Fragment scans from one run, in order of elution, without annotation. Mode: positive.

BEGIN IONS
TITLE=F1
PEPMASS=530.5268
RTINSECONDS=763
97.074 15
97.100 10
107.050 15
111.088 15
121.066 10
123.045 11
124.086 11
125.082 12
130.078 10
131.082 11
132.092 13
133.085 13
134.069 12
150.089 10
166.096 13
192.113 12
209.118 16
227.125 14
233.190 10
239.122 11
247.094 12
253.250 12
266.159 12
280.263 11
283.256 11
283.317 11
290.244 10
298.319 12
306.265 14
352.827 11
397.382 10
441.339 15
484.381 10
527.353 11
528.543 99
530.526 100
END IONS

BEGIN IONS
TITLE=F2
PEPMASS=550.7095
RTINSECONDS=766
95.099 3
101.082 3
135.092 3
137.110 3
151.193 3
174.098 3
178.193 3
191.030 3
205.157 3
237.259 3
239.272 3
254.317 10
256.303 7
267.215 3
271.152 3
278.289 3
284.179 3
284.334 5
294.326 3
309.324 3
345.332 3
395.854 3
450.536 3
508.620 100
509.699 3
512.538 3
517.582 4
530.369 3
531.624 3
532.603 3
534.649 4
539.408 3
548.625 4
548.652 5
548.689 3
550.708 61
END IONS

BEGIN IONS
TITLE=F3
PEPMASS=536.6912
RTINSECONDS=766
94.084 7
95.099 10
110.107 7
129.101 7
132.125 7
137.107 7
150.153 9
198.250 9
212.271 8
219.250 10
235.129 8
252.305 10
254.321 27
255.322 8
264.305 24
265.285 7
282.322 13
282.354 11
283.325 10
284.334 8
323.150 8
328.284 6
369.369 8
443.530 8
464.273 8
492.154 6
519.610 7
520.644 7
533.378 8
533.505 7
534.203 9
534.555 7
534.668 7
536.691 100
END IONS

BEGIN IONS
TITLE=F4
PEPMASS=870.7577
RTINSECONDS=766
80.061 16
89.071 14
109.117 34
139.168 13
165.151 15
184.097 36
199.104 14
219.247 13
258.161 13
287.131 16
297.137 24
305.198 15
323.159 100
324.160 15
346.215 13
362.212 25
363.374 17
367.880 14
379.231 14
380.226 51
381.235 28
437.304 14
508.619 24
509.383 28
511.400 14
522.676 23
573.581 17
575.590 30
577.591 14
603.648 16
606.665 13
617.609 13
671.725 14
867.836 15
868.803 21
870.754 29
END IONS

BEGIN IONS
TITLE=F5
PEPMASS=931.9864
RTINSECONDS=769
101.068 7
151.099 9
165.108 7
168.103 8
184.071 9
222.106 9
226.946 8
255.237 7
261.227 8
277.214 10
337.239 7
347.208 9
385.361 11
395.226 8
421.402 9
424.451 100
425.456 50
426.453 13
454.497 11
494.916 8
508.545 89
509.548 27
510.560 10
512.543 7
516.407 8
522.595 16
523.603 8
575.398 7
604.540 8
605.582 11
655.498 8
670.613 12
742.591 8
898.772 7
928.834 8
929.831 9
END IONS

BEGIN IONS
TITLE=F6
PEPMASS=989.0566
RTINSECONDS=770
125.069 7
126.080 9
132.101 14
156.116 9
172.119 7
189.122 9
227.204 7
283.284 8
317.205 7
345.200 7
410.173 8
439.188 8
479.286 9
479.499 8
480.515 98
480.906 8
481.473 7
481.517 34
481.553 18
482.532 83
482.588 8
483.469 9
483.529 36
484.544 11
508.548 100
509.260 7
509.491 7
509.550 39
510.554 10
522.598 12
579.527 7
644.613 8
786.995 8
824.630 9
853.681 13
855.765 7
END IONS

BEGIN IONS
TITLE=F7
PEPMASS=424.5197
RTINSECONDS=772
85.113 4
91.069 3
101.087 3
112.131 3
135.839 3
159.141 3
163.100 3
172.196 3
200.232 17
201.235 8
222.975 3
224.274 2
227.183 3
228.268 11
229.268 2
233.194 2
242.292 2
256.304 7
256.968 3
257.845 3
265.220 3
266.300 2
280.349 3
282.323 2
284.336 3
296.359 3
300.353 2
312.367 3
316.665 2
329.915 3
343.975 3
376.318 3
377.278 2
387.236 3
399.395 3
424.520 100
END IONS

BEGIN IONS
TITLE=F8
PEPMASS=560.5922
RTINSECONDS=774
125.098 9
149.039 6
149.129 7
172.144 10
173.124 8
202.116 12
221.041 11
225.139 10
249.179 7
253.317 12
276.303 10
279.302 10
321.292 12
333.289 8
403.259 8
431.420 7
447.497 8
461.496 11
472.372 8
481.559 9
485.397 6
487.484 8
501.516 7
505.370 8
515.453 8
515.606 7
518.395 8
522.422 10
523.636 9
533.536 11
542.639 11
544.632 8
557.667 9
558.609 9
558.670 16
560.592 100
END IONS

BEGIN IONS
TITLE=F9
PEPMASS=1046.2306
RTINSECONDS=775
156.161 3
189.132 3
194.117 3
230.175 3
256.308 4
259.105 3
264.308 22
265.316 6
282.328 4
298.330 3
422.257 3
490.565 5
491.381 3
502.578 7
502.932 3
520.595 100
520.657 4
521.597 45
522.602 12
522.684 4
522.723 3
523.613 3
523.681 3
534.639 3
536.665 5
536.700 5
537.655 4
538.318 3
538.607 9
539.606 5
539.679 3
604.614 3
604.703 3
742.603 3
763.739 3
877.857 3
END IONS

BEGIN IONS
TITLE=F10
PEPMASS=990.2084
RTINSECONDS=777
130.115 20
132.124 21
133.084 17
151.170 23
155.952 19
208.160 23
231.125 21
264.310 19
284.048 16
309.764 23
331.181 18
331.391 19
366.184 22
393.246 19
420.466 18
424.509 20
455.676 17
480.586 68
481.965 17
482.489 20
482.674 18
482.782 19
494.373 20
508.449 17
508.617 100
522.674 30
547.503 17
575.592 17
622.716 16
630.713 18
648.734 17
717.783 17
855.842 20
932.899 17
972.878 21
987.879 17
END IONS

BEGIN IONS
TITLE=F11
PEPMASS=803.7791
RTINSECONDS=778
81.085 7
86.109 9
101.086 7
104.120 8
127.087 8
133.100 6
135.068 6
171.167 9
184.100 100
185.098 13
185.145 7
192.190 6
195.131 6
208.120 7
249.172 6
255.157 7
264.303 8
265.303 6
294.298 6
295.302 6
296.344 6
477.354 6
508.621 27
522.676 22
523.682 10
524.679 6
560.574 9
582.519 6
591.603 6
602.664 7
629.211 6
661.714 9
663.716 6
703.764 8
785.691 6
803.773 8
END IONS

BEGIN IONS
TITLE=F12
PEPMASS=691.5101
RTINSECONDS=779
99.041 14
163.160 17
173.210 13
183.133 12
183.152 12
184.068 12
184.087 15
184.132 14
185.140 12
195.119 13
217.106 13
225.072 12
241.066 12
264.270 28
267.230 13
278.247 12
283.276 13
346.996 15
404.255 14
414.272 13
490.520 20
494.579 26
505.286 13
508.541 29
509.564 17
523.673 12
552.494 13
561.488 14
569.581 12
577.382 18
578.372 13
579.376 22
600.689 12
689.484 30
689.692 12
691.508 100
END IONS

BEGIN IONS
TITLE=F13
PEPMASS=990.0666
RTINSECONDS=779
101.065 3
124.085 7
130.159 4
132.103 5
164.116 3
243.187 4
264.268 6
266.274 4
273.029 4
283.999 4
317.101 3
393.259 4
418.186 4
419.263 4
454.497 12
455.499 5
480.511 16
480.554 8
481.521 6
482.271 3
482.529 100
483.532 41
484.531 8
485.542 4
494.579 5
508.542 20
509.550 5
510.579 6
522.592 7
630.620 4
631.600 4
648.626 8
825.678 4
855.775 4
986.661 4
987.632 4
END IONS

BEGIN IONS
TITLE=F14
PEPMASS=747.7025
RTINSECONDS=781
124.112 10
149.004 10
157.148 11
184.104 46
195.039 16
205.171 12
237.234 13
238.206 10
243.196 10
266.319 15
267.221 14
283.301 12
306.350 15
322.190 12
322.233 12
323.350 10
339.348 17
480.387 12
501.601 11
508.705 10
521.197 11
522.683 33
532.633 12
563.581 10
574.502 12
603.641 38
604.642 36
605.655 100
606.654 63
607.662 16
634.682 13
744.953 14
744.993 15
745.555 10
745.669 17
745.707 12
END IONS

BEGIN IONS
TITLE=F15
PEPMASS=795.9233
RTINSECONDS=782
101.104 14
124.128 12
133.130 12
164.065 16
184.136 18
185.145 14
195.071 12
208.200 12
253.196 12
267.320 18
279.204 13
282.119 14
285.186 13
289.265 12
289.307 19
291.333 12
297.191 13
321.389 11
331.354 11
349.225 12
362.422 12
367.191 15
410.484 15
483.977 11
494.741 29
508.722 100
509.725 28
510.737 12
522.779 37
655.786 12
753.814 12
791.827 31
791.888 12
792.825 21
793.085 12
793.833 19
END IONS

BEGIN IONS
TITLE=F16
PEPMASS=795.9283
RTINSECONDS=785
152.160 13
163.015 14
164.063 14
177.220 12
184.139 55
185.136 22
192.181 21
229.192 14
251.190 12
279.193 12
286.273 13
288.295 12
289.312 15
291.329 12
292.340 12
321.290 14
339.414 19
375.342 13
417.396 12
454.665 18
467.412 14
508.725 100
509.733 56
511.753 14
515.742 13
520.687 16
522.787 19
523.788 14
526.498 19
530.728 16
605.753 13
653.789 21
656.821 13
791.843 22
792.023 14
794.101 13
END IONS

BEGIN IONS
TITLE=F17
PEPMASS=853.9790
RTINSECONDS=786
95.116 15
122.151 15
136.134 14
173.217 16
184.142 36
189.183 17
213.193 17
284.100 20
315.223 14
317.283 15
317.352 14
319.335 14
347.336 18
348.268 23
350.278 15
391.414 14
436.256 14
481.686 14
495.449 14
522.770 19
551.695 21
552.541 16
577.722 37
578.729 17
593.730 14
654.594 17
669.818 20
670.849 28
671.847 18
725.768 18
782.827 21
783.837 22
793.881 21
794.882 36
795.889 34
853.975 100
END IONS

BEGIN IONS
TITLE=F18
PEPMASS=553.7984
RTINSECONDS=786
81.093 6
101.104 6
109.133 5
124.130 5
130.169 7
141.134 5
153.179 5
189.229 5
216.849 6
241.207 5
253.273 6
267.263 6
277.315 6
441.800 6
464.680 13
465.681 8
494.693 5
508.726 100
508.837 7
509.728 47
510.734 7
511.732 5
531.806 5
536.760 6
550.823 57
551.639 5
551.824 44
551.938 5
553.798 5
END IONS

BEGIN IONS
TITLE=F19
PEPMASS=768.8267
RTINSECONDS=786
81.101 20
133.132 20
141.176 27
147.031 19
155.141 20
164.066 100
184.136 40
185.141 19
193.149 19
203.253 19
215.189 19
232.220 19
260.246 31
261.232 28
261.262 19
263.254 19
265.307 19
269.129 25
279.189 33
297.199 29
313.148 19
336.265 23
452.525 21
494.734 58
508.724 28
522.774 19
523.792 19
594.631 19
605.765 21
627.753 60
629.773 30
711.763 25
725.765 19
766.811 30
767.086 45
768.821 69
END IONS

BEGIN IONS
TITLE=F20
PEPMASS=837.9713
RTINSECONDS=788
95.122 9
101.109 14
110.103 7
125.040 8
163.053 8
184.138 100
185.140 15
186.148 8
208.069 8
209.080 10
263.332 9
275.296 8
283.117 8
297.252 8
303.333 8
330.320 11
355.210 9
508.728 11
520.711 8
523.784 9
524.788 10
530.737 9
577.726 20
579.740 25
580.746 13
654.857 12
655.845 10
774.827 8
777.868 16
778.883 23
779.902 9
780.856 20
780.890 21
782.853 10
835.965 10
837.973 29
END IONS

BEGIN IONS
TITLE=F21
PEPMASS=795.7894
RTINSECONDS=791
120.985 21
124.106 20
130.118 32
132.125 22
133.109 19
162.981 19
166.128 34
184.106 100
185.109 24
201.160 19
202.072 19
217.149 19
249.215 17
257.295 22
287.236 17
289.229 52
289.275 22
291.280 28
297.149 23
340.351 18
474.353 18
494.663 30
522.684 52
523.695 43
537.622 19
578.621 19
599.594 18
604.646 18
605.647 19
607.671 26
653.666 33
654.659 17
655.682 17
659.712 29
784.717 19
795.788 26
END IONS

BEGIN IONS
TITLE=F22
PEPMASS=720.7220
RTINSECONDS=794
85.112 6
96.937 6
104.126 10
111.063 8
113.079 6
122.130 6
123.136 7
125.023 7
125.114 7
151.096 8
151.176 6
153.155 6
165.118 7
184.107 100
185.112 6
205.230 8
207.163 7
226.176 7
239.284 7
260.273 7
282.334 11
379.999 6
464.444 6
553.079 6
574.670 7
577.626 22
578.630 11
579.640 20
580.638 9
605.674 9
606.667 6
651.923 6
717.684 7
718.685 8
718.826 6
720.721 14
END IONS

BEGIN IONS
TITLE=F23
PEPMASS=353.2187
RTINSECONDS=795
107.057 10
119.058 8
124.086 19
124.110 8
125.086 11
148.085 57
149.078 9
150.106 8
157.098 7
163.002 9
172.085 16
189.106 9
189.126 10
196.087 10
213.118 8
214.094 7
214.126 9
215.104 10
215.125 14
220.783 8
225.119 10
229.149 9
230.139 100
231.123 33
231.152 8
251.134 7
253.902 7
254.136 12
265.834 7
266.882 9
272.146 8
284.167 7
297.158 8
336.202 9
340.821 9
340.847 7
END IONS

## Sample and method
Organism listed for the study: Pseudomonas aeruginosa group
Acquired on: maXis
Study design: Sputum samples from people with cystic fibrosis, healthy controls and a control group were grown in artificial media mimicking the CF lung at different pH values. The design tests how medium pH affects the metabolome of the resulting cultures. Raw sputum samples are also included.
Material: sputum culture in artificial CF medium
Setting: pH 8
Data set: WinCF pH Experiments
